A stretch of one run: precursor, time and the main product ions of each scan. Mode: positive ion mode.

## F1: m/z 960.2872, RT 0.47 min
178.075 86
235.908 32
298.130 76
330.895 68
370.881 48
374.919 54
454.989 58
506.675 80
586.877 72
598.932 64
615.041 96
690.907 52
759.071 90
790.098 62
796.903 76
823.779 100
828.355 62
829.844 46
849.825 66
870.090 56
874.827 50
895.541 40
923.517 12

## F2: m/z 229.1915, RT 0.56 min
116.064 100
118.088 48
131.928 85
145.952 53
157.109 81
163.941 65
172.969 63
183.114 76
186.957 73
189.959 94
197.078 61
225.130 56
227.095 47

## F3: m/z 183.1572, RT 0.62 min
95.024 58
97.962 33
100.033 31
114.954 30
115.957 27
124.073 31
125.058 40
125.987 48
140.041 44
140.961 47
140.994 25
141.954 66
142.069 30
142.955 45
147.072 34
151.019 52
152.028 45
153.139 38
156.138 31
159.969 39
161.965 43
181.075 100

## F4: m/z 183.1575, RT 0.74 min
97.058 12
97.965 43
125.985 20
128.989 8
129.129 21
135.029 16
141.956 100
142.957 20
143.083 15
143.957 17
143.992 18
145.006 12
145.928 16
145.988 18
149.127 12
151.906 22
159.963 14
159.986 4
160.011 18
160.066 18
161.130 11
163.015 21
165.018 19
167.065 43
167.103 16
168.898 15
170.051 15
181.077 54
181.158 20

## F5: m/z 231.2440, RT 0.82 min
110.951 44
154.982 26
158.961 39
168.986 32
169.970 35
172.065 39
181.116 32
183.109 30
184.017 34
184.114 25
188.987 32
190.973 32
191.966 29
192.976 47
202.866 34
229.016 16
229.064 32
229.120 100
229.150 24
229.209 21

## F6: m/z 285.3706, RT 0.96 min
98.098 75
107.081 89
107.105 80
110.108 89
111.079 64
111.113 53
121.109 73
141.917 53
144.095 80
146.975 95
151.881 85
159.136 80
166.982 80
173.150 69
179.073 64
183.119 76
187.160 98
194.001 84
209.201 69
212.008 56
212.043 60
213.166 89
215.189 89
221.941 98
223.030 82
223.214 100
224.942 93
225.112 75
227.993 87
229.218 65
237.007 65
246.839 76
248.244 76
256.944 91
270.070 60
283.115 82

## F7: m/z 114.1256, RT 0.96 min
90.771 100
93.450 84

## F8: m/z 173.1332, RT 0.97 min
94.107 57
96.893 54
112.107 42
115.034 66
116.977 100
137.058 60
150.016 22
154.965 73
155.098 76
158.000 82
158.108 39

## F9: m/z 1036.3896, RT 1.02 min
293.991 4
701.076 28
791.733 27
883.755 25
887.782 18
944.005 100
944.467 15
944.901 34
945.019 20
951.807 25
973.992 22
985.876 4

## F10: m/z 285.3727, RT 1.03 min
100.872 27
101.058 37
101.944 26
103.069 24
109.100 40
115.899 30
117.090 45
124.030 29
153.120 27
154.079 22
171.069 33
173.155 33
179.976 33
183.167 30
187.169 31
193.990 100
195.122 30
196.001 35
211.999 33
214.000 31
214.073 39
215.204 30
219.882 41
221.028 29
223.098 29
226.008 14
228.017 38
232.889 32
239.014 28
244.988 27
245.821 19
247.245 18
254.939 38
265.255 22
265.953 30
268.190 25

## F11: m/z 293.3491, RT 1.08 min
123.046 25
139.047 29
140.110 25
142.124 16
149.094 25
160.054 19
160.132 100
160.153 26
161.134 25
161.153 31
186.922 16
186.987 29
187.071 13
237.071 17
273.245 44
274.216 24
291.133 29

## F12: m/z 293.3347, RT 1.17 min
104.034 9
116.971 11
124.105 10
160.130 100
183.936 8
204.018 21
210.900 11
222.967 11
236.046 25
247.111 15
251.090 16
271.104 18
273.209 24
275.073 19

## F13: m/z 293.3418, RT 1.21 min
87.096 13
140.039 24
140.105 14
142.034 15
143.122 23
160.131 100
161.134 25
166.058 15
168.162 9
191.077 25
194.023 21
231.041 15
231.970 21
234.030 19
252.976 10
273.209 18
291.078 18
291.781 12

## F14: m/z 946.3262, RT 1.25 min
154.094 26
311.178 5
453.526 16
541.945 22
550.595 5
614.706 20
672.791 34
767.621 28
767.830 30
768.950 22
777.216 37
779.808 34
783.714 25
800.042 29
800.143 23
822.353 33
834.886 34
836.807 20
860.364 23
863.115 5
870.308 35
884.448 27
884.827 31
888.103 35
943.355 18
943.995 100

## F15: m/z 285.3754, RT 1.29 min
111.079 70
112.023 64
117.086 68
119.018 54
130.999 87
138.012 100
138.028 41
156.071 59
172.852 32
173.153 51
177.161 41
183.003 57
184.084 45
193.990 55
194.054 77
194.117 61
196.227 43
199.193 58
201.183 61
202.189 81
207.097 64
212.002 28
215.105 59
215.198 55
225.104 57
226.110 67
228.968 48
240.991 62
241.946 38
244.232 71
244.939 45
252.050 48
267.015 61
269.969 46
283.105 61
283.159 58

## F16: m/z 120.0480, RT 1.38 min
111.018 79
112.023 81
116.024 100
118.056 56
118.081 56

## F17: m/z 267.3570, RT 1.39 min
88.947 20
97.097 15
125.111 29
128.980 18
130.997 27
136.927 19
174.985 20
177.002 100
191.102 26
205.922 21
206.053 10
207.131 28
210.019 22
210.065 26
219.931 21
220.984 21
221.034 17
223.051 20
223.199 17
224.933 27
233.044 16
237.988 18
239.030 19
241.052 23
249.174 20
251.024 22
251.898 18
265.110 16
265.249 20

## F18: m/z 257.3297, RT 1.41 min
103.081 87
121.104 100
123.112 72
130.995 22
132.097 64
133.089 55
149.133 79
154.062 19
159.137 52
166.985 60
178.964 48
186.965 58
194.153 22
199.081 73
209.861 28
216.136 61
223.053 40
237.218 67
248.129 51
255.127 69

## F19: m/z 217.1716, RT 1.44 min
125.979 98
130.997 73
161.930 100
173.043 95
174.985 73
175.992 86
187.930 89

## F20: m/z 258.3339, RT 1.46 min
120.947 88
146.944 48
163.145 30
166.897 55
166.978 75
177.134 100
215.195 63
223.060 65
225.216 50
237.220 55
237.964 65

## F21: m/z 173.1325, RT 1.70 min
130.976 56
131.996 100
155.865 29
158.114 54

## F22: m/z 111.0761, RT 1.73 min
102.029 80
109.071 52
109.102 100

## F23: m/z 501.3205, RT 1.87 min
185.036 61
215.038 29
217.091 45
269.126 61
273.976 59
296.080 21
320.845 100
329.168 59
357.045 55
372.957 66
378.949 50
385.227 71
408.754 11
409.982 66
410.909 77
441.320 55
441.906 50
444.822 46
444.986 63
445.124 86
457.403 63

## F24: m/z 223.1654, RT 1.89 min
97.962 51
111.980 58
123.116 37
133.004 37
133.087 56
141.956 99
144.178 16
146.973 35
151.066 66
158.981 58
159.968 39
164.980 59
179.051 67
182.958 49
183.043 48
183.960 15
183.990 100
185.022 62
191.000 68
203.025 48
213.110 61
221.040 79
221.079 34

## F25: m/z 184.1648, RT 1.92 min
88.070 31
97.965 53
103.982 4
111.148 22
113.960 22
124.041 12
128.948 27
130.970 27
139.075 22
141.954 100
142.007 8
142.952 27
143.951 22
145.930 26
159.963 30
160.949 24
163.995 4
165.087 22
167.064 23
168.854 9
169.157 30

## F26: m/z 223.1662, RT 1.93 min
97.966 57
112.955 69
113.958 59
119.050 88
125.016 51
128.066 63
135.121 79
136.976 82
141.955 68
142.929 37
153.174 56
153.951 47
154.997 44
163.081 56
170.056 65
174.985 66
178.038 100
178.097 43
180.097 40
180.947 79
181.003 59
181.928 51
181.982 74
182.948 81
182.971 56
186.946 43
187.954 51
188.987 50
189.091 63
192.140 74
206.116 47
207.028 81
207.054 49
207.790 54
213.081 44
221.233 53

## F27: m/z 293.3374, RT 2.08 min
102.087 36
124.047 24
131.154 28
136.071 34
137.025 38
139.031 100
140.051 29
143.014 14
147.045 28
149.055 24
156.079 25
158.116 37
160.133 79
160.150 38
161.133 10
165.054 39
168.975 32
192.024 35
215.081 20
218.936 24
225.933 28
231.059 24
234.943 29
241.052 25
244.945 40
252.966 14
255.269 39
273.071 31
273.212 27
291.085 52
291.193 32

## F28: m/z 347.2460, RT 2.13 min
125.057 28
126.057 16
126.925 11
135.045 34
139.035 28
140.037 15
151.036 10
153.051 28
184.946 21
185.076 100
185.927 28
186.082 19
229.199 19
251.087 20
254.929 19
258.024 16
265.155 17
271.062 22
279.125 19
284.946 24
286.001 22
290.016 14
294.019 12
298.117 12
302.019 17
319.052 20
322.126 14
323.027 15
344.730 5
345.092 19

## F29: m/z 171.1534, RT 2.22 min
110.972 69
113.015 77
117.978 96
126.959 62
129.976 62
129.999 71
130.019 73
130.963 90
132.003 71
143.997 90
153.033 87
155.059 25
160.964 100
166.063 85
169.089 87

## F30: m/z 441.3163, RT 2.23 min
116.064 12
148.055 63
165.057 12
185.074 51
204.073 100
268.047 76
278.118 37
280.973 73
281.253 39
281.951 24
308.045 98
349.074 57
398.095 82

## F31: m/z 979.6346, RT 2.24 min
154.062 44
164.916 67
271.921 22
403.145 43
440.506 5
484.445 38
501.154 100
502.157 30
505.194 18
578.272 26
578.995 16
579.038 11
621.454 17
662.047 28
662.851 33
726.031 34
728.043 17
796.505 33
804.884 11
815.032 34
815.520 33
816.589 32
826.970 30
858.491 54
872.341 29
890.975 18
892.615 25
893.002 21
918.289 43
930.200 34
937.692 5
973.663 27

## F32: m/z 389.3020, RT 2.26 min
122.867 86
140.980 35
153.051 84
177.004 65
193.082 74
195.100 69
197.212 29
205.054 80
227.089 86
245.004 59
259.207 92
275.050 88
292.087 33
312.911 98
314.025 100
315.037 57
326.128 41
327.088 80
347.154 33
356.199 65
377.134 65

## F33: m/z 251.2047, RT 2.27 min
112.025 85
117.121 55
128.987 65
129.920 33
135.108 55
144.987 57
146.965 63
149.013 53
157.017 62
170.009 57
175.960 87
176.003 97
179.046 55
184.000 73
187.077 87
192.099 55
193.998 72
207.954 45
208.138 67
211.122 45
211.964 70
211.988 72
217.073 48
219.239 20
222.991 65
223.101 100
232.079 58
239.948 65
243.096 68
245.057 87
249.073 47
249.111 65

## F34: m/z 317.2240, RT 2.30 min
133.062 41
135.041 46
136.044 37
150.978 33
154.977 46
160.001 40
167.065 30
168.041 41
170.017 40
177.052 41
179.028 42
179.150 29
181.081 29
182.060 43
193.087 40
194.055 35
197.076 40
197.101 38
198.151 34
203.019 37
207.040 29
207.060 43
209.076 97
211.088 43
219.080 49
222.095 42
224.933 37
235.096 29
241.040 34
251.087 50
263.086 100
274.071 40
276.084 32
281.098 32
297.151 28
315.214 84

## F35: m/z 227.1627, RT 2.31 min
103.081 68
109.098 68
113.960 80
125.056 53
141.087 85
160.946 70
167.067 75
168.069 55
186.950 68
191.103 82
193.140 77
204.955 20
205.066 100
209.076 78
225.046 27
225.073 62
225.103 72

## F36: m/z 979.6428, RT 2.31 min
223.280 10
395.768 15
449.134 15
451.008 15
462.101 24
465.147 18
471.041 20
501.097 17
501.158 100
501.199 29
501.801 12
502.059 37
502.150 30
503.169 15
515.063 15
516.157 14
537.240 22
544.737 24
545.192 20
556.076 23
570.917 20
583.182 22
602.947 17
619.001 18
647.303 13
742.113 14
746.146 27
768.332 19
815.117 11
817.931 23
853.996 26
874.134 18
885.590 24
889.248 22
917.885 21
918.036 17

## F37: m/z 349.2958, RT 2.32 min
83.868 25
102.085 18
102.948 24
109.008 18
112.991 29
125.053 17
126.970 13
133.027 13
150.096 14
153.053 22
155.036 19
165.062 14
181.078 18
185.079 100
186.082 21
189.838 13
211.064 18
215.099 21
229.010 23
249.029 25
253.085 22
259.061 47
260.014 15
260.067 25
265.120 16
268.066 26
293.115 20
297.053 15
303.078 16
304.076 18
305.095 28
311.130 20
317.128 17
330.103 21
341.229 31
347.162 15

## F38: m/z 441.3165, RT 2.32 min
134.048 70
153.051 73
170.952 66
191.019 61
197.020 57
224.178 11
263.089 82
263.144 68
272.079 43
278.948 70
297.801 100
303.078 50
305.073 48
315.182 71
345.954 61
384.844 66
417.238 61
425.308 45
436.044 34
439.291 59

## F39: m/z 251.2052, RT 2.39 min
103.071 98
130.024 57
130.988 78
134.092 87
167.000 85
206.871 91
209.938 100
223.003 52
233.075 85
233.135 78
249.070 65

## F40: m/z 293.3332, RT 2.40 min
84.974 41
123.041 33
134.953 36
139.035 53
142.122 75
147.035 46
160.130 100
161.133 68
177.015 35
201.034 28
211.982 43
216.133 39
217.038 48
226.065 50
230.053 55
230.944 22
233.065 28
235.102 52
250.948 30
275.123 40
291.153 40

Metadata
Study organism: Homo sapiens
Acquired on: maXis
Preparation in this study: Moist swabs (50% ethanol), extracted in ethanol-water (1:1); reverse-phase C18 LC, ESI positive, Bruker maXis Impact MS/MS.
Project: 3D molecular analysis of skin surface -man -Woman. MS/MS Data
MassIVE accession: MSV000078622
